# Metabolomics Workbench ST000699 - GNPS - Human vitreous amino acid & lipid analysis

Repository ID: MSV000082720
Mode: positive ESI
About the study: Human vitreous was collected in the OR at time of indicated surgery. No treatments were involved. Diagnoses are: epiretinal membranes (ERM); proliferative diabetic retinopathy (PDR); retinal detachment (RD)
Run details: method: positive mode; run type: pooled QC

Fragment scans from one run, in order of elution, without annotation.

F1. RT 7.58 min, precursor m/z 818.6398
dominant [>50%]: [818.648]
minor [5-20%]: [184.073, 656.621, 760.581]
trace [<5%]: [616.596, 638.610, 712.109, 759.614, 789.112, 800.671, 801.665, 813.659, 814.696, 815.685]

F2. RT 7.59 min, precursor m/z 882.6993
dominant [>50%]: [824.652]
major [20-50%]: [882.692]
minor [5-20%]: [184.072, 822.653]
trace [<5%]: [830.641]

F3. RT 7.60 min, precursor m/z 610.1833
dominant [>50%]: [355.070, 610.183]
minor [5-20%]: [221.084, 267.000, 281.051, 400.984, 415.036]
trace [<5%]: [147.066, 285.011, 299.062, 326.967, 371.102, 489.056, 577.124]

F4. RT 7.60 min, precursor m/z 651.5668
dominant [>50%]: [59.063, 651.562]
minor [5-20%]: [59.073, 60.060]
trace [<5%]: [347.181]

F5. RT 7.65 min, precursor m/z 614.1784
dominant [>50%]: [614.178]
minor [5-20%]: [357.068, 358.067, 359.064]
trace [<5%]: [221.085, 222.084, 223.080, 268.995, 283.047, 355.070, 356.067, 404.982, 419.033, 581.117]

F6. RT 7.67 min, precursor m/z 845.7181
dominant [>50%]: [787.666]
major [20-50%]: [184.072]
minor [5-20%]: [845.719]

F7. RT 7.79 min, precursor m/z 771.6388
dominant [>50%]: [630.615, 771.630]
major [20-50%]: [612.606]
minor [5-20%]: [753.628]
trace [<5%]: [264.271, 390.374, 630.539, 710.569, 728.531, 753.602]

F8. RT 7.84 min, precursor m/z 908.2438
dominant [>50%]: [908.238]
major [20-50%]: [785.125, 801.158]
minor [5-20%]: [221.084, 355.069, 371.102, 445.117, 534.971, 608.986, 623.037, 697.057, 891.205]
trace [<5%]: [429.094, 475.007]

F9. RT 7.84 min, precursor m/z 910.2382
dominant [>50%]: [910.235]
major [20-50%]: [787.125, 803.163]
minor [5-20%]: [355.068, 699.057, 803.137, 851.651, 851.678, 852.687]
trace [<5%]: [371.104, 372.103, 786.116, 802.145, 893.206]

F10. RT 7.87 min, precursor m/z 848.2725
dominant [>50%]: [848.266]
minor [5-20%]: [184.074, 281.051, 341.018, 355.072, 371.097, 429.089, 445.117, 519.140, 593.159, 789.673]
trace [<5%]: [221.083, 503.099, 517.158]

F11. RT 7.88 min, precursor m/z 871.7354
dominant [>50%]: [813.682]
minor [5-20%]: [184.073, 871.736]
trace [<5%]: [811.657]

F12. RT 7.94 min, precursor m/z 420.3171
dominant [>50%]: [420.320]
major [20-50%]: [411.311]
minor [5-20%]: [162.946, 264.267, 312.997, 325.051, 385.334, 403.145]
trace [<5%]: [149.028, 222.015]

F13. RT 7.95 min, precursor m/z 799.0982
dominant [>50%]: [391.283]
major [20-50%]: [739.581]
minor [5-20%]: [149.025, 264.273, 279.163, 739.556]
trace [<5%]: [739.530]

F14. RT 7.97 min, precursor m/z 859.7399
dominant [>50%]: [801.684]
major [20-50%]: [859.733]
minor [5-20%]: [184.073]

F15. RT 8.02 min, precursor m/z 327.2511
dominant [>50%]: [327.254]
minor [5-20%]: [57.073, 98.982, 127.111, 224.982, 266.987]
trace [<5%]: [109.106, 127.122, 152.055, 153.072, 215.029, 233.038, 251.045, 267.006]

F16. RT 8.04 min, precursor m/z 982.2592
dominant [>50%]: [982.253]
major [20-50%]: [859.144, 875.180]
minor [5-20%]: [221.084, 608.986, 637.092, 683.002, 697.057, 785.133]
trace [<5%]: [281.057, 355.067, 475.000, 563.073, 623.035]

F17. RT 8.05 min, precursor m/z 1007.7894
dominant [>50%]: [413.266, 617.510, 1007.783]

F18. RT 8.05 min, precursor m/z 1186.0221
dominant [>50%]: [617.509, 1186.006]
major [20-50%]: [591.490]
minor [5-20%]: [643.525, 644.545]
trace [<5%]: [413.267, 590.547, 616.558, 644.514, 645.518, 645.538, 875.671]

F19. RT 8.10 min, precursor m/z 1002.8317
dominant [>50%]: [391.285, 577.522]
major [20-50%]: [612.558]
minor [5-20%]: [149.022, 261.149, 279.163, 408.312, 595.525, 644.528, 984.759, 1002.827]
trace [<5%]: [167.033, 339.299, 643.531]

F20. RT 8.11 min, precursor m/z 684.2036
dominant [>50%]: [341.018, 355.070, 429.088, 684.200]
major [20-50%]: [221.085]
minor [5-20%]: [147.066, 207.032, 267.000, 281.052, 295.103, 359.029, 400.985, 489.054]
trace [<5%]: [225.043]

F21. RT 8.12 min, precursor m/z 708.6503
dominant [>50%]: [88.113, 708.648]
major [20-50%]: [88.124, 667.233]
minor [5-20%]: [384.203, 691.480]
trace [<5%]: [648.479]

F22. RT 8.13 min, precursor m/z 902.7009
dominant [>50%]: [902.696]
minor [5-20%]: [184.074, 815.694]
trace [<5%]: [719.619, 843.617, 844.678, 899.816]

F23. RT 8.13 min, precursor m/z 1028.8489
dominant [>50%]: [391.284, 603.535, 638.568]
minor [5-20%]: [149.022, 261.145, 330.284, 339.290, 391.308, 584.522, 621.540, 838.658, 1011.743, 1011.783]
trace [<5%]: [637.620]

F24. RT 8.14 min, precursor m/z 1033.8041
dominant [>50%]: [643.527]
major [20-50%]: [413.265, 1033.806]
minor [5-20%]: [838.691]

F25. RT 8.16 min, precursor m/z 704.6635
dominant [>50%]: [704.661]
minor [5-20%]: [59.063, 184.077, 686.543]
trace [<5%]: [185.076]

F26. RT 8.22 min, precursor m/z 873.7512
dominant [>50%]: [815.700]
minor [5-20%]: [184.074, 873.751]

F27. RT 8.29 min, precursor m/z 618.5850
dominant [>50%]: [618.580]
minor [5-20%]: [88.113, 228.268]
trace [<5%]: [88.076, 559.163]

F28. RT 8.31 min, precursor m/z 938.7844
dominant [>50%]: [880.713]
major [20-50%]: [391.283, 548.503]
minor [5-20%]: [149.022, 184.073, 419.352, 475.410, 853.714]
trace [<5%]: [167.033, 279.160, 531.415, 794.631, 851.661, 879.640]

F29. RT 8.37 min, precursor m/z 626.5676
dominant [>50%]: [591.530]
minor [5-20%]: [327.291, 339.283, 341.301]
trace [<5%]: [313.270, 325.279, 339.300, 465.396, 609.488, 609.561]

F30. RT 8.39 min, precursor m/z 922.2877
dominant [>50%]: [922.291]
major [20-50%]: [355.071, 371.103]
minor [5-20%]: [429.086, 445.119, 799.162, 815.207]
trace [<5%]: [221.083, 281.050, 341.016, 503.105, 519.140, 593.170, 834.661]
